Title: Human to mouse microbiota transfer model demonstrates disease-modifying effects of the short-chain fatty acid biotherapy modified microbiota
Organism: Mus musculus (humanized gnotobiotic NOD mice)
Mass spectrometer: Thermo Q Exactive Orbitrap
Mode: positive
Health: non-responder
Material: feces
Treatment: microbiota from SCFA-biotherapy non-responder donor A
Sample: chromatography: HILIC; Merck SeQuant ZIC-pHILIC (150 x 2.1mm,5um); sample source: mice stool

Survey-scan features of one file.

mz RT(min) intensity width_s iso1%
287.161 5.63 9.6e5 14 -
373.175 5.63 9.5e5 22 -
253.180 5.64 3.9e6 49 -
254.150 5.64 3.3e6 56 -
308.112 5.64 2.5e6 75 -
304.118 5.64 1.7e6 55 -
277.119 5.64 1.6e6 13 -
198.113 5.64 1.4e6 53 -
442.377 5.66 5.0e6 66 -
258.134 5.66 2.9e6 56 -
368.134 5.66 1.6e6 61 -
421.207 5.66 1.2e6 19 -
167.107 5.66 1.1e6 35 -
293.114 5.66 9.6e5 21 -
459.383 5.67 1.8e6 47 34
227.165 5.67 1.1e6 67 -
317.114 5.67 9.5e5 8 -
282.133 5.69 2.7e6 75 -
418.206 5.69 2.6e6 59 -
254.075 5.69 1.4e6 46 -
360.165 5.69 1.3e6 50 -
297.182 5.70 1.8e6 47 -
348.145 5.70 1.8e6 29 -
361.140 5.70 1.7e6 45 -
286.142 5.70 1.5e6 81 -
152.071 5.70 1.5e6 55 -
223.170 5.70 1.4e6 44 -
403.186 5.70 1.2e6 12 -
353.142 5.70 1.2e6 7 -
332.150 5.70 1.1e6 34 -
318.154 5.70 9.4e5 5 -
225.124 5.72 3.5e6 55 -
340.138 5.72 2.4e6 52 -
116.071 5.72 2.3e6 87 -
228.087 5.72 1.6e6 45 -
206.083 5.72 1.6e6 70 -
302.123 5.72 1.5e6 35 -
104.071 5.72 1.1e6 64 -
362.144 5.72 1.1e6 5 -
181.050 5.72 9.6e5 49 -
168.066 5.72 9.6e5 19 -
362.123 5.73 2.7e6 68 -
337.140 5.73 1.7e6 20 -
227.128 5.73 1.5e6 80 -
231.134 5.73 1.5e6 64 -
213.124 5.73 1.3e6 90 -
253.119 5.73 1.3e6 54 -
342.118 5.73 1.1e6 15 -
240.087 5.75 2.0e6 64 -
250.108 5.75 1.9e6 63 -
328.139 5.75 1.8e6 64 -
186.113 5.75 1.3e6 62 -
100.087 5.75 1.2e6 14 -
443.380 5.75 1.1e6 34 -
433.198 5.75 1.0e6 9 -
252.087 5.76 2.1e6 99 -
354.155 5.76 2.0e6 52 -
558.453 5.76 1.8e6 59 -
338.160 5.76 1.7e6 25 -
264.087 5.76 1.4e6 33 -
284.149 5.76 1.3e6 39 -
384.165 5.76 1.2e6 12 -
242.139 5.76 1.2e6 66 -
399.190 5.76 1.1e6 15 -
358.149 5.76 1.0e6 51 -
174.113 5.78 2.5e6 49 -
190.108 5.78 2.3e6 77 -
288.143 5.78 2.0e6 66 -
201.076 5.78 1.8e6 45 -
365.142 5.78 1.4e6 54 -
271.112 5.78 1.3e6 15 -
273.145 5.78 1.2e6 61 -
295.082 5.78 1.1e6 14 -
476.411 5.78 1.1e6 38 -
213.098 5.78 1.0e6 34 -
292.118 5.79 3.5e6 60 -
233.150 5.79 3.0e6 55 -
241.071 5.79 3.0e6 62 -
278.102 5.79 2.4e6 66 -
327.108 5.79 1.5e6 69 -
100.069 5.79 1.3e6 15 -
649.952 5.79 1.2e6 51 -
255.086 5.81 4.5e6 63 -
229.155 5.81 3.4e6 74 -
262.165 5.81 2.5e6 47 -
244.118 5.81 2.5e6 68 -
183.066 5.81 1.5e6 45 -
423.186 5.81 1.3e6 6 -
436.161 5.81 1.0e6 72 -
381.117 5.81 1.0e6 25 -
422.145 5.81 9.4e5 24 -
243.087 5.82 4.2e6 66 -
326.158 5.82 3.4e6 66 -
186.077 5.82 3.0e6 71 -
184.097 5.82 1.9e6 63 -
295.129 5.82 1.8e6 62 -
141.114 5.82 1.6e6 67 -
381.167 5.82 1.4e6 21 -
353.142 5.82 1.1e6 5 -
347.125 5.82 1.1e6 34 -
121.065 5.82 1.0e6 45 -
171.066 5.82 1.0e6 56 -
348.108 5.82 9.5e5 42 -
267.134 5.84 3.7e6 51 -
226.108 5.84 3.4e6 78 -
281.150 5.84 3.2e6 76 -
196.097 5.84 2.6e6 78 -
284.112 5.84 2.4e6 67 -
300.144 5.84 2.2e6 25 -
263.103 5.84 2.1e6 59 -
144.066 5.84 1.9e6 36 -
334.165 5.84 9.6e5 21 -
192.070 5.85 3.3e6 44 -
264.123 5.85 1.8e6 71 -
269.114 5.85 1.7e6 65 -
226.119 5.85 1.7e6 35 -
224.128 5.85 1.1e6 37 -
238.108 5.87 2.6e6 74 -
194.082 5.87 2.6e6 53 -
296.149 5.87 1.9e6 59 -
129.055 5.87 1.3e6 78 -
356.170 5.87 1.1e6 34 -
259.075 5.87 1.1e6 45 -
294.133 5.88 2.5e6 78 -
397.113 5.88 1.4e6 21 -
258.084 5.88 1.3e6 46 -
344.170 5.88 1.1e6 26 -
468.187 5.88 9.7e5 71 -
310.128 5.90 4.1e6 73 -
254.103 5.90 3.7e6 77 -
222.077 5.90 3.6e6 72 -
265.097 5.90 3.3e6 55 -
283.142 5.90 3.1e6 63 -
255.134 5.90 2.1e6 58 -
312.143 5.90 2.0e6 73 -
228.123 5.90 1.9e6 79 -
314.123 5.90 1.9e6 56 -
170.082 5.90 1.8e6 57 -
218.093 5.90 1.8e6 48 -
274.129 5.90 1.6e6 50 -
271.112 5.90 1.3e6 15 -
314.160 5.90 1.2e6 55 -
176.092 5.90 1.2e6 40 -
318.155 5.90 1.2e6 10 -
428.156 5.90 1.1e6 29 -
239.103 5.90 9.6e5 65 -
324.143 5.91 3.9e6 48 -
266.102 5.91 3.3e6 77 -
236.092 5.91 3.1e6 66 -
298.128 5.91 2.3e6 65 -
234.077 5.91 1.8e6 57 -
396.129 5.91 1.2e6 66 -
343.159 5.91 1.0e6 6 -
473.215 5.93 1.1e6 13 -
336.108 5.93 9.7e5 14 -
262.108 5.94 1.7e6 78 -
378.119 5.94 1.4e6 66 -
210.098 5.94 1.1e6 21 -
281.114 5.94 1.1e6 20 -
258.098 5.94 1.1e6 70 -
268.082 5.94 1.1e6 46 -
325.138 5.94 9.8e5 56 -
325.155 5.96 3.6e6 56 -
248.092 5.96 3.4e6 38 -
224.092 5.96 2.1e6 66 -
260.113 5.96 1.8e6 55 -
271.130 5.96 1.8e6 48 -
293.114 5.96 1.1e6 36 -
242.103 5.97 2.9e6 56 -
210.077 5.97 1.7e6 64 -
100.083 5.97 1.4e6 12 -
214.108 5.99 2.6e6 81 -
241.118 5.99 1.9e6 69 -
238.129 5.99 1.8e6 97 -
185.081 5.99 9.5e5 40 -
342.154 6.00 3.7e6 61 -
200.092 6.00 3.4e6 68 -
252.123 6.02 2.5e6 62 -
198.077 6.02 2.2e6 51 -
130.087 6.02 2.2e6 45 -
197.093 6.02 1.3e6 109 -
128.071 6.02 1.1e6 52 -
268.118 6.03 3.3e6 80 -
140.071 6.03 2.6e6 57 -
270.134 6.03 1.9e6 83 -
286.128 6.03 1.6e6 79 -
207.066 6.03 1.2e6 59 -
276.087 6.03 1.1e6 59 -
353.143 6.03 1.0e6 26 -
329.135 6.03 9.6e5 26 -
280.118 6.08 3.1e6 69 -
220.118 6.08 1.7e6 63 -
273.064 6.08 1.1e6 36 -
260.161 6.08 9.8e5 64 -
270.098 6.10 3.1e6 111 -
338.139 6.10 1.2e6 59 -
301.119 6.10 1.0e6 18 -
248.103 6.10 9.8e5 43 -
294.097 6.11 3.2e6 66 -
100.086 6.11 2.4e6 8 -
